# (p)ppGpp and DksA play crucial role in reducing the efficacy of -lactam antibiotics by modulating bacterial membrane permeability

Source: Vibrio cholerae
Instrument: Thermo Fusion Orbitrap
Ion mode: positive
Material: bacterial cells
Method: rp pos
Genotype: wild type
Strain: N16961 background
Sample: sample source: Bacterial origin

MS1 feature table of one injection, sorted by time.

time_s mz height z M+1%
288 115.0391 3.1e4 - -
288 349.1977 2.0e4 - -
288 362.1384 1.2e4 - -
288 164.9773 8.8e3 - -
288 243.2319 5.9e3 - -
288 164.9481 5.7e3 - -
288 136.1050 5.2e3 - -
289 400.1465 1.7e4 - -
289 317.0294 9.3e3 - -
289 211.2057 8.0e3 - -
289 141.0659 7.8e3 - -
289 392.2877 7.6e3 - -
289 117.0547 6.7e3 - -
289 207.2108 5.5e3 - -
289 327.0082 5.1e3 - -
291 474.1177 4.0e4 - -
291 271.0327 3.4e4 - -
291 141.0910 1.8e4 - -
291 195.0992 5.7e3 - -
293 348.6818 2.9e4 - -
293 398.1308 1.6e4 - -
293 563.5550 7.7e3 - -
293 173.9615 6.6e3 - -
295 195.1228 3.8e4 - -
295 286.1761 1.7e4 - -
295 278.1347 1.7e4 - -
295 275.1238 1.5e4 - -
295 304.1868 1.3e4 - -
295 284.2665 1.3e4 - -
295 141.0547 6.9e3 - -
295 179.1067 6.1e3 - -
295 137.0296 5.8e3 - -
295 393.2979 5.6e3 - -
295 222.1489 5.3e3 - -
297 123.0442 2.0e4 - -
297 128.1071 7.5e3 - -
298 273.1081 1.2e4 - -
298 290.1347 9.8e3 - -
298 267.0588 7.3e3 - -
298 479.1432 6.5e3 - -
298 112.0758 6.1e3 - -
298 163.0754 5.2e3 - -
298 239.1489 5.0e3 - -
300 456.0461 1.6e4 - -
300 295.0901 1.3e4 - -
302 316.6844 2.9e4 - -
302 318.1660 2.8e4 - -
302 164.9801 1.2e4 - -
302 194.1468 7.7e3 - -
302 205.0119 6.4e3 - -
304 300.1920 1.2e4 - -
304 129.0546 1.1e4 - -
304 185.0421 9.6e3 - -
304 241.2049 5.9e3 - -
306 332.1817 2.2e4 - -
306 159.1128 6.9e3 - -
306 222.1126 4.8e3 - -
307 392.2879 5.1e3 - -
309 581.7596 1.0e4 - -
309 113.0346 7.7e3 - -
309 598.1798 7.6e3 - -
309 143.9969 6.4e3 - -
311 349.0546 4.5e4 - -
311 325.1031 1.1e4 - -
313 288.1556 1.6e4 - -
313 315.1552 1.3e4 - -
313 198.0374 5.6e3 - -
313 167.0686 4.4e3 - -
314 372.1057 2.1e4 - -
316 213.1485 8.7e3 - -
316 280.9936 8.3e3 - -
316 243.2319 5.9e3 - -
316 133.9662 5.7e3 - -
318 348.1766 3.3e4 - -
318 169.0472 2.0e4 - -
318 345.0428 1.3e4 - -
318 151.9746 8.7e3 - -
318 340.0876 8.4e3 - -
318 145.0860 5.9e3 - -
320 339.2391 1.7e4 - -
320 398.1307 1.6e4 - -
320 129.0545 1.1e4 - -
320 181.0020 8.1e3 - -
320 223.1329 7.0e3 - -
320 211.1329 6.6e3 - -
322 445.2531 2.9e4 - -
322 269.6290 1.9e4 - -
322 153.0523 1.8e4 - -
322 185.0804 1.0e4 - -
322 356.0697 6.2e3 - -
323 109.0761 1.2e4 - -
323 229.2162 5.8e3 - -
323 81.0530 5.7e3 - -
325 141.0910 2.2e4 - -
327 549.0781 3.5e4 - -
327 95.0605 7.2e3 - -
327 313.2739 6.5e3 - -
327 125.1325 6.0e3 - -
327 166.0863 5.9e3 - -
327 225.1851 5.9e3 - -
327 235.1903 5.2e3 - -
327 248.9674 5.2e3 - -
329 161.9814 2.1e4 - -
329 205.0859 2.0e4 - -
330 139.0182 2.6e4 - -
330 728.2270 1.8e4 - -
330 161.0122 1.7e4 - -
330 432.0260 8.4e3 - -
330 316.1333 8.0e3 - -
330 193.1223 6.7e3 - -
330 207.2107 6.7e3 - -
330 175.0965 6.1e3 - -
330 123.0441 6.0e3 - -
330 88.9685 4.7e3 - -
332 239.1489 4.5e4 - -
332 318.1660 3.9e4 - -
332 141.0909 2.2e4 - -
332 256.1754 2.0e4 - -
332 183.1014 1.4e4 - -
332 187.0965 7.4e3 - -
332 133.9617 6.8e3 - -
332 143.9590 6.4e3 - -
332 218.2195 5.7e3 - -
334 227.0790 2.8e4 - -
334 517.2617 2.1e4 - -
334 285.2788 9.1e3 - -
334 165.1386 6.1e3 - -
334 158.1257 6.1e3 - -
336 149.9974 1.8e4 - -
336 278.0746 6.9e3 - -
336 318.1444 5.9e3 - -
336 299.2945 5.0e3 - -
338 333.1853 2.4e4 - -
338 265.1438 2.2e4 - -
338 330.2025 1.4e4 - -
338 172.1413 7.3e3 - -
338 173.1536 7.1e3 - -
338 357.2133 6.5e3 - -
338 143.9968 6.5e3 - -
338 284.9285 4.9e3 - -
338 179.1056 4.7e3 - -
339 256.0927 1.8e4 - -
339 253.0253 1.8e4 - -
339 430.7294 1.6e4 - -
339 144.1100 4.9e3 - -
341 141.0910 2.2e4 - -
341 396.5441 2.1e4 - -
341 376.1714 1.6e4 - -
341 103.0390 6.3e3 - -
343 196.0039 3.3e4 - -
343 171.0628 2.2e4 - -
343 165.0909 1.8e4 - -
343 195.1228 1.2e4 - -
343 160.0968 9.1e3 - -
343 142.0863 6.1e3 - -
343 197.1172 5.9e3 - -
343 167.0688 5.8e3 - -
345 113.0598 2.9e4 - -
345 201.1485 1.4e4 - -
345 149.0809 9.1e3 - -
345 259.2269 8.6e3 - -
345 243.1955 7.0e3 - -
345 115.0866 6.4e3 - -
345 141.0547 4.9e3 - -
346 168.0080 1.1e4 - -
346 521.1361 7.2e3 - -
346 237.1851 6.7e3 - -
346 327.0082 4.9e3 - -
348 431.2137 2.4e4 - -
348 288.1919 2.2e4 - -
348 229.0682 1.3e4 - -
348 183.1013 1.2e4 - -
348 150.0059 8.3e3 - -
348 393.2976 7.1e3 - -
348 285.2789 7.0e3 - -
348 479.1435 6.5e3 - -
350 148.9758 4.3e4 - -
350 343.1980 2.1e4 - -
350 138.0550 1.7e4 - -
350 181.0711 1.2e4 - -
350 248.9673 5.2e3 - -
352 300.1918 4.3e4 - -
352 131.9505 9.2e3 - -
352 225.1851 7.4e3 - -
352 253.1798 5.5e3 - -
352 242.2196 5.5e3 - -
354 314.2075 3.2e4 - -
354 129.0545 9.7e3 - -
354 241.1798 6.5e3 - -
354 216.1287 5.7e3 - -
355 263.1390 3.8e4 - -
355 394.1974 2.0e4 - -
355 83.0493 6.5e3 - -
355 110.1046 6.4e3 - -
355 211.1329 6.3e3 - -
355 226.1590 5.8e3 - -
357 128.1152 6.8e3 - -
357 259.1904 6.5e3 - -
359 180.1019 1.2e4 - -
359 393.2977 6.3e3 - -
